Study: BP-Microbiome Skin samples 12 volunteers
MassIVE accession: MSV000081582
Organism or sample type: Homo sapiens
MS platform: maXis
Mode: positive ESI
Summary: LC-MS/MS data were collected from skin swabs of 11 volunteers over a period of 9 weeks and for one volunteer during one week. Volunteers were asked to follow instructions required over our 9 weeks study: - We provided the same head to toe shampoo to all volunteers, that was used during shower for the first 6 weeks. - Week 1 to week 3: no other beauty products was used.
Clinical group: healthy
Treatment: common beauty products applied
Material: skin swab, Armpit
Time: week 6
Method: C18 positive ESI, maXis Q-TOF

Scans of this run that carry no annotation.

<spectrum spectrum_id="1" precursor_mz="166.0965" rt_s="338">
<mzs>109.0801 120.0812 124.0846 125.0835 125.9857 126.9728 137.0549 143.9990 149.0835 166.0991</mzs>
<intensities>35 61 67 42 29 37 40 85 24 100</intensities>
</spectrum>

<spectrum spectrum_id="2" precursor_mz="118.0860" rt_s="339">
<mzs>101.1573 118.0863</mzs>
<intensities>19 100</intensities>
</spectrum>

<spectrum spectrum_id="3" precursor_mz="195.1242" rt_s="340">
<mzs>89.0603 101.0594 136.0305 136.0723 149.0569 173.1333 180.1069 195.1231</mzs>
<intensities>61 76 100 100 61 77 56 87</intensities>
</spectrum>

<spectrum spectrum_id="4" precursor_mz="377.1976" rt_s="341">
<mzs>136.0746 177.0203 183.1180 256.2342 282.2753 283.2179 297.2396 298.2449 299.2007 342.2711</mzs>
<intensities>23 29 21 69 21 21 100 48 21 24</intensities>
</spectrum>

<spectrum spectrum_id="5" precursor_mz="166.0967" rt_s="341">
<mzs>84.9603 120.0781 124.0872 125.9869 143.9944 148.0877 151.0976</mzs>
<intensities>100 18 92 41 77 63 40</intensities>
</spectrum>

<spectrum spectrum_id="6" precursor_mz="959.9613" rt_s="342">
<mzs>125.0670 143.1057 185.9939 226.1118 453.1040 500.2443 778.7780 823.9380 957.9769 959.9653</mzs>
<intensities>30 36 30 30 33 29 35 48 29 100</intensities>
</spectrum>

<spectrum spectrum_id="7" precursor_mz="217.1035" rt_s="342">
<mzs>76.0165 106.0453 147.0034 147.8167 148.8432 169.9874 175.1026 202.1209 217.1055</mzs>
<intensities>58 5 42 46 39 64 50 49 100</intensities>
</spectrum>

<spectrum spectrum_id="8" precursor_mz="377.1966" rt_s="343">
<mzs>101.0592 101.0992 176.0824 189.1273 233.0876 257.2355 297.2400 335.1113 341.8111 375.3269</mzs>
<intensities>23 22 22 19 23 23 100 27 20 53</intensities>
</spectrum>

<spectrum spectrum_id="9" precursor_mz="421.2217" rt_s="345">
<mzs>192.0198 267.2314 325.1288 341.2670 342.2645 381.1636 382.1656 399.1457 407.2846 421.2198</mzs>
<intensities>19 19 18 100 62 20 17 28 17 32</intensities>
</spectrum>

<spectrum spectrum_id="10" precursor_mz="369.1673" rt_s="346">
<mzs>109.1029 113.1429 114.0561 116.0155 127.1498 165.0681 268.2640 269.2729 313.2372 369.1689</mzs>
<intensities>20 21 20 23 23 24 81 25 37 100</intensities>
</spectrum>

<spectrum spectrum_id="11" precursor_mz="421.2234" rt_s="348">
<mzs>133.0859 301.2051 307.9108 319.1777 320.2953 327.2435 341.2665 342.2722 398.9809 421.2221</mzs>
<intensities>12 10 12 11 35 10 100 18 10 25</intensities>
</spectrum>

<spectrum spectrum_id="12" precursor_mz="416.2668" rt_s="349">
<mzs>131.0846 132.1017 217.1574 277.2250 319.2893 320.2889 321.2874 336.3096 378.1738 414.3561</mzs>
<intensities>25 25 32 24 100 48 24 47 25 38</intensities>
</spectrum>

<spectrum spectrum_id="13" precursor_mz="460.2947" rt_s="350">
<mzs>109.0989 125.0382 175.9904 195.1199 363.3128 364.3164 379.1176 380.3327 400.1714 409.4864</mzs>
<intensities>29 26 31 30 70 100 27 48 34 33</intensities>
</spectrum>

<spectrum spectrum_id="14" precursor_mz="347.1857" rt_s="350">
<mzs>99.0491 113.1367 187.1290 201.1162 258.2486 267.2311 268.2425 269.1687 308.2633 345.2933</mzs>
<intensities>31 21 27 20 32 100 22 24 24 33</intensities>
</spectrum>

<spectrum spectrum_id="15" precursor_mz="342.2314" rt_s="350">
<mzs>119.0868 131.0823 163.0780 183.1772 240.2357 255.2330 258.0090 262.2814 277.9436 285.1145</mzs>
<intensities>33 25 26 23 37 100 21 33 21 22</intensities>
</spectrum>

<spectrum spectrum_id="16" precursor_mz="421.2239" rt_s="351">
<mzs>133.0882 134.0900 246.1460 299.1628 320.2976 321.2983 341.2683 342.2734 377.8529 421.2188</mzs>
<intensities>14 15 13 13 41 13 100 15 14 28</intensities>
</spectrum>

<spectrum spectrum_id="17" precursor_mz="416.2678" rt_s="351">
<mzs>99.0788 215.1262 239.1358 297.1989 297.2988 319.2854 337.2037 370.2484 395.0935 414.3182</mzs>
<intensities>21 19 19 19 22 100 19 22 22 20</intensities>
</spectrum>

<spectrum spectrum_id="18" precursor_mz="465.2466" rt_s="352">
<mzs>157.1534 184.1011 189.0409 275.1888 331.1894 382.3833 385.2934 385.3433 386.2965 429.1703</mzs>
<intensities>10 10 10 15 10 12 100 16 56 10</intensities>
</spectrum>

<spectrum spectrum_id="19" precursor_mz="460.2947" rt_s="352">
<mzs>218.0105 257.1667 263.1398 300.1675 317.1829 335.2171 363.3095 364.3047 381.3423 421.1531</mzs>
<intensities>17 16 19 18 22 20 100 17 20 16</intensities>
</spectrum>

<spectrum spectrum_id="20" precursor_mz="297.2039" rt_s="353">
<mzs>107.0838 198.9570 219.0156 223.1417 237.1143 251.1173 275.0019 279.2390 282.2787 297.2070</mzs>
<intensities>23 35 21 33 31 21 20 19 42 100</intensities>
</spectrum>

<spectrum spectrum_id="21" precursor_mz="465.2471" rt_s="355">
<mzs>133.0862 219.0098 287.3578 325.2725 374.1141 385.2929 386.3008 387.3010 451.3577 463.2724</mzs>
<intensities>6 7 8 7 9 100 30 10 12 7</intensities>
</spectrum>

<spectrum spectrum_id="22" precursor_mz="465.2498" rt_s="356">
<mzs>275.1866 284.0348 313.1936 345.2269 385.2947 386.2963 386.4057 423.1956 425.1866 428.3186</mzs>
<intensities>8 9 9 10 100 29 8 11 9 8</intensities>
</spectrum>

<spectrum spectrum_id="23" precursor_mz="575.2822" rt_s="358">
<mzs>89.0632 117.0908 229.1472 309.1399 363.2400 455.3296 456.3196 495.3245 495.3911 575.2828</mzs>
<intensities>9 7 7 8 7 7 9 16 9 100</intensities>
</spectrum>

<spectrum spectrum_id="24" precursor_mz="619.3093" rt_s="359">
<mzs>133.0812 239.0903 287.1385 421.3242 461.2202 480.3020 499.3580 539.4132 540.4106 619.3080</mzs>
<intensities>3 5 3 3 4 3 11 3 3 100</intensities>
</spectrum>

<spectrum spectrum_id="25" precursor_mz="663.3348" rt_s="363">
<mzs>140.0688 205.1478 265.1023 292.1219 354.1556 496.0697 543.3857 544.3907 583.4351 663.3356</mzs>
<intensities>5 4 5 5 4 5 11 10 12 100</intensities>
</spectrum>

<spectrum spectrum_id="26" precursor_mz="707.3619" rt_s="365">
<mzs>309.1331 365.1386 397.3148 499.3383 587.4082 605.4382 606.4274 607.4217 627.4722 707.3635</mzs>
<intensities>6 9 8 6 10 14 19 12 6 100</intensities>
</spectrum>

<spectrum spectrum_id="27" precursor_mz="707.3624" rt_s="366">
<mzs>189.9021 227.2086 325.2617 365.1332 459.1458 587.4141 588.4116 605.4279 606.4156 707.3623</mzs>
<intensities>7 7 7 6 7 13 9 9 8 100</intensities>
</spectrum>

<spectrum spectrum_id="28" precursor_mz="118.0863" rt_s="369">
<mzs>76.6191 118.0852</mzs>
<intensities>10 100</intensities>
</spectrum>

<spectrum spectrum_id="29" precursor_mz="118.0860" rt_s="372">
<mzs>82.0200 118.0867</mzs>
<intensities>12 100</intensities>
</spectrum>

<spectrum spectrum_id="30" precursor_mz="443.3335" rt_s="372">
<mzs>102.0871 123.0235 129.0531 133.0973 192.8857 198.8643 209.1531 292.2644 422.2101 443.3306</mzs>
<intensities>13 12 12 12 12 16 16 15 13 100</intensities>
</spectrum>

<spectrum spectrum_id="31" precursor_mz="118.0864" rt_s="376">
<mzs>91.8851 118.0858</mzs>
<intensities>11 100</intensities>
</spectrum>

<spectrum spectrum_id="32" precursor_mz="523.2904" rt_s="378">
<mzs>113.1324 184.0716 443.3349 443.4119 443.4412 443.4914 444.3386 445.2849 445.3441 509.4052</mzs>
<intensities>3 22 100 4 3 4 27 3 4 5</intensities>
</spectrum>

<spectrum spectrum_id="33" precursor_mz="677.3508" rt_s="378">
<mzs>89.0603 365.1356 557.3987 558.4089 575.4105 576.4187 577.4204 597.4568 598.4598 677.3519</mzs>
<intensities>2 3 9 3 3 3 3 4 2 100</intensities>
</spectrum>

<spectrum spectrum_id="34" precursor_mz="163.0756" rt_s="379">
<mzs>104.0488 105.0346 106.0409 159.8615 163.0770</mzs>
<intensities>13 17 16 20 100</intensities>
</spectrum>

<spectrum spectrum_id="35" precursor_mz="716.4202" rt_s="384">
<mzs>265.1620 395.1803 471.3007 601.4305 619.4385 620.4418 621.4419 635.4077 636.4066 699.4050</mzs>
<intensities>6 7 6 9 100 36 14 6 6 6</intensities>
</spectrum>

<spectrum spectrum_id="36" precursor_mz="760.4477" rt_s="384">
<mzs>103.0535 283.1910 391.3054 645.4576 663.4654 664.4643 665.4674 666.4677 679.4304 743.4062</mzs>
<intensities>4 4 4 5 100 37 6 6 4 6</intensities>
</spectrum>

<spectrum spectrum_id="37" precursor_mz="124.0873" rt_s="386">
<mzs>107.0549 124.0859</mzs>
<intensities>20 100</intensities>
</spectrum>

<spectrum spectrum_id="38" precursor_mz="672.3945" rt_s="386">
<mzs>254.1440 407.1724 411.2499 414.2343 470.3387 492.0266 575.4127 576.4131 577.4113 591.3828</mzs>
<intensities>16 17 13 16 13 13 100 76 17 21</intensities>
</spectrum>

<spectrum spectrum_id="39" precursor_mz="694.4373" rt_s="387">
<mzs>89.0580 177.1098 533.3881 597.4501 598.4550 614.4765 615.4854 619.4346 691.4431 692.3080</mzs>
<intensities>36 32 16 16 19 100 35 26 17 16</intensities>
</spectrum>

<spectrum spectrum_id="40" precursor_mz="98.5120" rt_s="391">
<mzs>97.0336 98.0690</mzs>
<intensities>55 100</intensities>
</spectrum>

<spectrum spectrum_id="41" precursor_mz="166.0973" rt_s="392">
<mzs>107.0508 107.0555 112.9316 121.0996 124.0886 125.0826 125.9834 138.0995 143.9966 166.0956</mzs>
<intensities>25 21 31 32 32 25 28 25 45 100</intensities>
</spectrum>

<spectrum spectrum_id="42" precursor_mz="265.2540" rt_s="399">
<mzs>97.1001 107.0837 135.1196 151.1464 189.1630 207.1342 227.1803 246.1490 249.1804 265.2552</mzs>
<intensities>56 50 90 42 45 37 55 28 59 100</intensities>
</spectrum>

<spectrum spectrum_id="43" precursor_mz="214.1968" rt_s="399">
<mzs>123.1161 128.1110 129.1119 156.1334 157.9294 158.1793 161.1382 214.1999</mzs>
<intensities>100 94 87 91 87 81 76 79</intensities>
</spectrum>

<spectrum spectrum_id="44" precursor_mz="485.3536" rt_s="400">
<mzs>133.0855 177.1142 199.1225 230.1473 249.1711 283.1811 359.2164 391.3330 407.2849 479.3176</mzs>
<intensities>100 51 54 54 65 49 51 62 51 50</intensities>
</spectrum>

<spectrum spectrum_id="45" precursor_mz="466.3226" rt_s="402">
<mzs>89.0603 102.0690 149.0957 167.0397 188.1174 373.7148 386.1867 455.8455 457.3079 457.8094</mzs>
<intensities>100 52 52 58 41 41 41 42 44 60</intensities>
</spectrum>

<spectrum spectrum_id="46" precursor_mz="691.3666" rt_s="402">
<mzs>166.0887 243.1517 311.2983 353.1686 389.1966 445.2723 455.2570 688.5208 689.5146 691.3642</mzs>
<intensities>31 18 21 15 17 17 16 22 25 100</intensities>
</spectrum>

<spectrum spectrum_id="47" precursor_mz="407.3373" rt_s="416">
<mzs>121.0625 125.0338 134.0859 193.1041 218.0988 222.1392 239.1462 261.1189 297.2440 325.2716</mzs>
<intensities>36 39 36 42 35 42 50 37 46 100</intensities>
</spectrum>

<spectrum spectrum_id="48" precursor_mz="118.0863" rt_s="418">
<mzs>82.2056 118.0869</mzs>
<intensities>11 100</intensities>
</spectrum>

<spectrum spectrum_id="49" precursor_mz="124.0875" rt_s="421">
<mzs>80.7503 124.0872</mzs>
<intensities>20 100</intensities>
</spectrum>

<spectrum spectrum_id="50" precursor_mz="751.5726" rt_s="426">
<mzs>89.0603 115.1159 117.0896 173.1530 173.8660 176.1425 231.1943 243.1741 286.6943 751.5760</mzs>
<intensities>50 35 44 100 38 37 52 36 40 53</intensities>
</spectrum>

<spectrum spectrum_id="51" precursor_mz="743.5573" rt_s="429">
<mzs>101.0984 115.1121 117.0909 133.0914 173.1536 175.1333 231.2042 233.1799 242.2075 272.1974</mzs>
<intensities>51 56 100 52 92 62 38 50 36 59</intensities>
</spectrum>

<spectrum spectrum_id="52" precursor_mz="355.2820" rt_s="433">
<mzs>77.0164 95.0852 101.0405 146.1082 179.1781 245.2299 263.2468 331.3035 332.3047 355.2814</mzs>
<intensities>5 5 5 5 6 5 7 6 8 100</intensities>
</spectrum>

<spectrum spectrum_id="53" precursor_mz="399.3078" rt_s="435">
<mzs>107.0727 146.0243 147.1048 175.0371 210.1637 311.2974 332.9684 364.2981 382.3021 399.3094</mzs>
<intensities>6 2 2 2 3 11 2 2 2 100</intensities>
</spectrum>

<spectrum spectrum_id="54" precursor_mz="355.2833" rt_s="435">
<mzs>99.0630 107.0653 109.1010 114.0987 147.0855 245.2280 263.2420 313.2923 331.3061 355.2827</mzs>
<intensities>8 9 7 7 9 10 8 8 9 100</intensities>
</spectrum>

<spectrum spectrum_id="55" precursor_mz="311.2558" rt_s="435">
<mzs>152.0032 153.1302 163.1482 176.0643 177.0495 177.1103 250.1732 269.1460 309.1192 311.2552</mzs>
<intensities>30 33 34 33 35 31 37 30 37 100</intensities>
</spectrum>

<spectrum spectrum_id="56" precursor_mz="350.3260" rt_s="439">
<mzs>89.0590 151.0978 189.1796 257.2498 259.0992 303.0125 313.2719 314.2677 333.3032 333.3326</mzs>
<intensities>41 100 49 44 45 46 56 64 49 40</intensities>
</spectrum>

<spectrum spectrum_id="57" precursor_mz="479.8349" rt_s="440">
<mzs>80.0552 102.0671 124.0842 133.0850 188.1038 199.1028 199.1285 226.9468 471.3211 471.8186</mzs>
<intensities>71 75 88 79 78 75 76 73 100 89</intensities>
</spectrum>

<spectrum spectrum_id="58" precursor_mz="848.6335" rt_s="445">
<mzs>115.0754 124.0798 134.0923 173.1511 177.1124 227.2021 349.9894 716.1728 808.0042 848.6241</mzs>
<intensities>26 23 25 35 46 22 21 21 54 100</intensities>
</spectrum>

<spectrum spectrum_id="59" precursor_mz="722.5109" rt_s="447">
<mzs>89.0603 141.1555 171.1455 265.1690 417.3193 464.5072 519.2830 720.4771 720.5439 722.5104</mzs>
<intensities>10 9 11 10 10 10 10 13 10 100</intensities>
</spectrum>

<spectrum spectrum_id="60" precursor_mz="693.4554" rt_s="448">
<mzs>146.0914 173.1590 196.8707 233.0393 321.0271 334.1843 365.2013 431.3764 622.8529 693.4584</mzs>
<intensities>24 22 22 22 20 20 23 20 22 100</intensities>
</spectrum>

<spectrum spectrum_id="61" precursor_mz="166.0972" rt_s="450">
<mzs>105.9410 107.9660 120.0801 121.0977 124.0875 125.0713 125.0893 143.9990 151.0047 166.0994</mzs>
<intensities>19 15 19 20 31 28 17 20 15 100</intensities>
</spectrum>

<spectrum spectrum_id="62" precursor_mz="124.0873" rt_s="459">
<mzs>109.9769 124.0870</mzs>
<intensities>8 100</intensities>
</spectrum>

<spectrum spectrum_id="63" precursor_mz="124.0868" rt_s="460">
<mzs>82.9445 124.0877</mzs>
<intensities>9 100</intensities>
</spectrum>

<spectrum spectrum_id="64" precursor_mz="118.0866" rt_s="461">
<mzs>114.9539 118.0860</mzs>
<intensities>9 100</intensities>
</spectrum>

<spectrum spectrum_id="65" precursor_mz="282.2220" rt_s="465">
<mzs>85.1001 101.0575 138.9044 151.1467 163.1483 177.1422 212.1367 213.1484 247.1734 282.2208</mzs>
<intensities>21 19 20 20 16 24 16 24 18 100</intensities>
</spectrum>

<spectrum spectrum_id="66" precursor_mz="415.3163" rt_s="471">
<mzs>99.0799 101.0953 115.1095 117.0896 118.0974 143.0012 174.1547 175.1322 233.1692 295.2866</mzs>
<intensities>44 45 42 100 42 44 40 52 51 40</intensities>
</spectrum>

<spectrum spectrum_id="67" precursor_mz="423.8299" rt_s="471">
<mzs>81.0299 99.0787 115.1118 116.1125 117.0883 159.1383 173.1519 175.1322 195.1232 291.2167</mzs>
<intensities>58 52 95 47 60 50 100 99 54 49</intensities>
</spectrum>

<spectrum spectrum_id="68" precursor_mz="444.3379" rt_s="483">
<mzs>115.0775 115.1108 117.0908 145.1200 173.1538 175.1317 233.1763 234.1731 249.1837 291.2174</mzs>
<intensities>11 51 100 11 34 37 14 15 11 11</intensities>
</spectrum>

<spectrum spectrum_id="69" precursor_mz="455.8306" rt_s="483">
<mzs>81.0319 115.1124 117.0905 173.1532 174.1556 175.1334 185.1345 214.1553 233.1739 291.2172</mzs>
<intensities>38 88 100 83 29 53 38 28 32 26</intensities>
</spectrum>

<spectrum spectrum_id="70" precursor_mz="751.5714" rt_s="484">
<mzs>115.1103 117.0928 118.0932 173.1556 175.1305 233.1725 272.1972 289.2412 749.5399 751.5721</mzs>
<intensities>45 24 24 45 24 24 28 40 54 100</intensities>
</spectrum>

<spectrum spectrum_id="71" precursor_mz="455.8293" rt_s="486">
<mzs>81.0306 101.0968 115.1116 116.1134 117.0916 173.1546 175.1344 185.1331 214.1560 231.1964</mzs>
<intensities>58 22 100 26 51 75 29 26 43 38</intensities>
</spectrum>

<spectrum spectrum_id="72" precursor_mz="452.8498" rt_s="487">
<mzs>115.0766 115.1115 117.0905 118.0924 173.1531 175.1324 185.1325 231.1946 289.2389 349.2607</mzs>
<intensities>27 97 43 27 100 53 62 32 25 29</intensities>
</spectrum>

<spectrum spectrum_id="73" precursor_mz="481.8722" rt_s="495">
<mzs>81.0306 101.0956 115.1115 117.0911 173.1543 175.1334 185.1342 214.1554 231.1943 233.1769</mzs>
<intensities>17 17 93 63 100 26 13 17 27 14</intensities>
</spectrum>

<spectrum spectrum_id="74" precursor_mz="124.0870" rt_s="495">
<mzs>97.0806 124.0876</mzs>
<intensities>6 100</intensities>
</spectrum>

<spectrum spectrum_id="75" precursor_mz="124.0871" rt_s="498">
<mzs>107.0633 124.0876</mzs>
<intensities>7 100</intensities>
</spectrum>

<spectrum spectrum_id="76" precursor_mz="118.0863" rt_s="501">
<mzs>92.8289 100.1104 118.0869</mzs>
<intensities>16 16 100</intensities>
</spectrum>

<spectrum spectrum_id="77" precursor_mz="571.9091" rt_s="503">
<mzs>99.0791 157.1248 185.1141 206.1388 215.1642 233.1739 235.1631 331.2403 434.0024 516.3292</mzs>
<intensities>95 100 31 32 42 33 45 33 32 38</intensities>
</spectrum>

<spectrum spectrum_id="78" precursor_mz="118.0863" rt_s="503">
<mzs>102.0591 118.0861</mzs>
<intensities>21 100</intensities>
</spectrum>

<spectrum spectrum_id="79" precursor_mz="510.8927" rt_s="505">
<mzs>81.0312 101.0953 115.1112 117.0906 173.1543 175.1339 185.1370 214.1542 231.2002 233.1756</mzs>
<intensities>18 14 73 66 100 38 18 12 37 48</intensities>
</spectrum>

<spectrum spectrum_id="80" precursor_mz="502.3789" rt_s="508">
<mzs>115.0764 115.1115 117.0912 173.1146 173.1542 175.1331 231.1618 233.1750 291.2171 500.3972</mzs>
<intensities>28 59 100 11 39 53 14 42 14 11</intensities>
</spectrum>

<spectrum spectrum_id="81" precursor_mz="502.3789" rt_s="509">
<mzs>101.0962 115.0736 115.1109 117.0906 118.0943 173.1537 175.1330 231.1586 233.1753 367.2708</mzs>
<intensities>15 12 34 100 10 27 75 17 28 9</intensities>
</spectrum>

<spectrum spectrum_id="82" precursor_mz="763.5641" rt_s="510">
<mzs>101.0948 115.0778 117.0911 173.1534 174.1359 174.1586 175.1326 233.1760 291.2157 737.5122</mzs>
<intensities>32 21 60 100 23 34 34 51 33 31</intensities>
</spectrum>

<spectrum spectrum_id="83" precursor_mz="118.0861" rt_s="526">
<mzs>75.9559 100.0408 118.0876</mzs>
<intensities>20 18 100</intensities>
</spectrum>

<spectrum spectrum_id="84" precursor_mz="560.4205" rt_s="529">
<mzs>101.0953 115.1110 117.0914 157.1211 173.1535 175.1333 176.1384 232.1904 233.1754 234.1831</mzs>
<intensities>14 54 100 15 52 72 15 12 30 13</intensities>
</spectrum>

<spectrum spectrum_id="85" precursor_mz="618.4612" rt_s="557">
<mzs>115.1113 117.0905 173.1531 175.1328 176.1355 233.1725 291.2124 292.2286 349.2604 465.3478</mzs>
<intensities>87 94 100 89 16 44 28 16 17 16</intensities>
</spectrum>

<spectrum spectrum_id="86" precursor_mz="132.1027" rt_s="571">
<mzs>86.0967 112.0189 117.9572 132.1034</mzs>
<intensities>43 15 11 100</intensities>
</spectrum>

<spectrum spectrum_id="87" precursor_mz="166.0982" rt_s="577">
<mzs>96.9202 107.0624 108.0055 108.1398 123.0789 124.0874 125.0673 125.0846 149.0989 166.0991</mzs>
<intensities>14 29 13 16 12 71 14 15 17 100</intensities>
</spectrum>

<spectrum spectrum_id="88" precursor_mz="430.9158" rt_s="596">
<mzs>90.9754 158.9632 220.8699 226.9506 227.9522 294.9351 308.9513 316.9443 411.4476 429.2838</mzs>
<intensities>28 23 12 100 13 19 13 13 13 15</intensities>
</spectrum>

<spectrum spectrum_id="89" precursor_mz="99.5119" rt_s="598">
<mzs>74.9354 78.9986 79.0180 87.9680 88.0035 89.0007 92.0032 97.0096 97.0282 98.0081</mzs>
<intensities>13 17 8 8 22 12 11 100 23 36</intensities>
</spectrum>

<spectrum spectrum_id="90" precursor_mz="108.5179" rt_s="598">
<mzs>87.0030 91.9403 98.0120</mzs>
<intensities>78 70 100</intensities>
</spectrum>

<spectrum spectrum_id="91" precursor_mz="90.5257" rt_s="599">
<mzs>74.9750 79.0163 83.9959 88.0038 88.0208 89.0029</mzs>
<intensities>54 48 60 93 60 100</intensities>
</spectrum>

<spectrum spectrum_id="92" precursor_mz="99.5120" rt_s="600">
<mzs>77.9974 78.9986 87.0032 88.0045 89.0011 90.9480 96.0090 97.0093 97.0298 98.0049</mzs>
<intensities>22 22 88 89 24 23 47 100 27 50</intensities>
</spectrum>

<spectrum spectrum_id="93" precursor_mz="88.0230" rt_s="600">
<mzs>78.0026 86.0066</mzs>
<intensities>50 100</intensities>
</spectrum>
